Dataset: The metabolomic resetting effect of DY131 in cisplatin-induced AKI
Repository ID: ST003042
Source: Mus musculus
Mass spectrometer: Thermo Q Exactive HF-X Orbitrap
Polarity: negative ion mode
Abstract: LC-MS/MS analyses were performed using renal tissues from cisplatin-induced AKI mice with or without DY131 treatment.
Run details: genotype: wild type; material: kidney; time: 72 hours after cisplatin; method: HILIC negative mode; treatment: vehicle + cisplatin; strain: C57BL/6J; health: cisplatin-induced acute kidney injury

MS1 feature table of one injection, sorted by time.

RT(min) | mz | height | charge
6.41 | 311.168 | 2.2e4 | -
6.41 | 357.088 | 1.7e4 | -
6.41 | 132.029 | 1.5e4 | -
6.42 | 239.077 | 4.1e4 | -
6.42 | 86.024 | 3.5e4 | -
6.42 | 132.867 | 3.1e4 | -
6.42 | 196.994 | 2.6e4 | -
6.42 | 208.934 | 1.7e4 | -
6.42 | 211.108 | 1.2e4 | -
6.44 | 187.060 | 8.1e4 | -
6.44 | 213.051 | 6.9e4 | -
6.44 | 349.150 | 4.6e4 | -
6.44 | 244.093 | 2.9e4 | -
6.44 | 209.044 | 2.3e4 | -
6.44 | 173.986 | 1.6e4 | -
6.44 | 169.061 | 1.5e4 | -
6.45 | 337.077 | 1.9e5 | -
6.45 | 278.000 | 2.1e4 | -
6.45 | 194.905 | 2.0e4 | -
6.47 | 159.065 | 2.4e5 | -
6.47 | 142.019 | 1.2e5 | -
6.47 | 82.953 | 3.3e4 | -
6.47 | 253.217 | 2.8e4 | -
6.47 | 241.217 | 2.2e4 | -
6.47 | 315.081 | 1.8e4 | -
6.49 | 277.086 | 3.0e4 | -
6.49 | 210.007 | 2.1e4 | -
6.49 | 199.169 | 1.4e4 | -
6.49 | 192.066 | 1.2e4 | -
6.50 | 115.039 | 2.4e5 | -
6.50 | 164.038 | 6.1e4 | -
6.50 | 445.130 | 4.0e4 | -
6.50 | 189.978 | 3.3e4 | -
6.50 | 297.004 | 2.8e4 | -
6.50 | 169.992 | 2.3e4 | -
6.50 | 80.964 | 1.6e4 | -
6.52 | 204.033 | 4.8e4 | -
6.52 | 282.252 | 3.1e4 | -
6.53 | 187.097 | 3.8e4 | -
6.53 | 269.212 | 1.7e4 | -
6.55 | 102.055 | 1.8e5 | -
6.55 | 116.933 | 1.2e5 | -
6.56 | 308.098 | 1.6e5 | -
6.58 | 227.064 | 1.8e5 | -
6.58 | 214.071 | 1.7e5 | -
6.58 | 291.130 | 1.5e5 | -
6.58 | 216.087 | 1.4e5 | -
6.58 | 167.043 | 1.2e5 | -
6.58 | 125.034 | 9.5e4 | -
6.58 | 129.055 | 8.4e4 | -
6.58 | 481.164 | 7.5e4 | -
6.58 | 329.086 | 7.2e4 | -
6.58 | 109.039 | 6.8e4 | -
6.58 | 309.170 | 5.2e4 | -
6.58 | 327.181 | 3.8e4 | -
6.58 | 208.056 | 3.7e4 | -
6.58 | 303.050 | 2.6e4 | -
6.58 | 93.008 | 2.6e4 | -
6.58 | 293.176 | 2.3e4 | -
6.58 | 335.095 | 2.2e4 | -
6.58 | 233.154 | 2.1e4 | -
6.59 | 231.086 | 9.2e4 | -
6.59 | 280.236 | 3.7e4 | -
6.59 | 144.581 | 3.7e4 | -
6.59 | 160.024 | 3.2e4 | -
6.59 | 395.116 | 2.9e4 | -
6.59 | 297.243 | 2.6e4 | -
6.61 | 143.034 | 1.5e5 | -
6.61 | 212.032 | 4.7e4 | -
6.61 | 311.168 | 2.5e4 | -
6.61 | 234.975 | 1.3e4 | -
6.62 | 206.048 | 5.5e4 | -
6.62 | 94.029 | 4.3e4 | -
6.62 | 249.054 | 2.9e4 | -
6.62 | 211.083 | 2.0e4 | -
6.64 | 210.007 | 8.8e4 | -
6.64 | 377.059 | 4.4e4 | -
6.64 | 92.024 | 3.1e4 | -
6.64 | 272.086 | 2.9e4 | -
6.64 | 303.232 | 1.4e4 | -
6.66 | 245.113 | 7.5e4 | -
6.66 | 299.097 | 6.2e4 | -
6.66 | 261.037 | 4.3e4 | -
6.66 | 404.104 | 2.3e4 | -
6.66 | 91.029 | 2.1e4 | -
6.66 | 239.077 | 1.8e4 | -
6.66 | 139.050 | 1.6e4 | -
6.67 | 113.034 | 1.3e5 | -
6.67 | 200.056 | 1.1e5 | -
6.67 | 114.018 | 1.0e5 | -
6.69 | 296.098 | 1.5e4 | -
6.70 | 380.062 | 1.1e5 | -
6.70 | 156.066 | 7.2e4 | -
6.70 | 207.014 | 7.1e4 | -
6.73 | 85.003 | 6.9e4 | -
6.73 | 369.098 | 5.4e4 | -
6.73 | 174.991 | 4.8e4 | -
6.75 | 114.935 | 2.4e5 | -
6.75 | 200.032 | 1.2e5 | -
6.75 | 232.082 | 1.0e5 | -
